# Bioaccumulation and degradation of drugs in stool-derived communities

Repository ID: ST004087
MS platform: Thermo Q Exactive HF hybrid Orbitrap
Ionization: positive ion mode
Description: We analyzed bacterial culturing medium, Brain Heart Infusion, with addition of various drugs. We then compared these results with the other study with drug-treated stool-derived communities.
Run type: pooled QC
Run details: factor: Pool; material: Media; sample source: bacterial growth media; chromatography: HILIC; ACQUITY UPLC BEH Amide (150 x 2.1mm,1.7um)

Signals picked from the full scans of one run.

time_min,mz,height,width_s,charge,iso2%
1.05,289.1758,5.7e5,11,-,-
1.05,236.1007,5.6e5,5,-,-
1.05,465.1073,5.0e5,3,-,-
1.05,217.1183,4.8e5,8,-,-
1.05,205.0973,3.8e5,4,-,-
1.05,217.1337,3.8e5,6,-,-
1.05,231.0217,3.5e5,7,-,-
1.05,127.0868,3.3e5,9,-,-
1.05,197.0923,2.2e6,7,1,-
1.05,245.1497,1.5e6,8,1,-
1.05,522.1651,4.0e5,3,-,-
1.05,154.0500,3.3e5,4,-,-
1.06,748.4845,4.6e6,4,1,11
1.06,158.1289,4.7e5,6,-,-
1.06,202.1076,4.6e5,4,-,-
1.07,322.0486,3.7e6,5,1,-
1.07,215.1391,2.8e6,22,-,-
1.07,229.1333,2.4e6,14,-,-
1.07,440.2142,1.1e6,4,1,-
1.07,453.1983,2.3e6,3,1,-
1.07,359.0361,4.2e5,4,-,-
1.08,261.0905,2.4e6,4,-,-
1.08,507.1178,1.6e6,3,1,-
1.08,363.0751,8.8e5,5,-,-
1.08,281.0221,4.8e5,4,-,-
1.08,268.0728,4.4e5,3,-,-
1.09,541.1054,7.3e5,3,1,-
1.09,324.0490,3.2e5,4,-,-
1.09,222.0796,3.1e5,8,-,-
1.09,186.1237,1.8e6,6,-,-
1.09,344.1640,8.2e5,7,-,-
1.09,326.1533,5.1e5,7,-,-
1.09,258.1337,4.7e5,17,-,-
1.10,161.0598,1.2e6,4,-,-
1.10,356.0363,8.2e5,4,-,-
1.10,105.0662,6.6e5,5,-,-
1.10,240.1345,3.6e5,6,-,-
1.10,648.3276,3.4e5,6,-,-
1.11,195.1493,4.8e6,7,1,-
1.11,229.1184,3.4e6,5,-,-
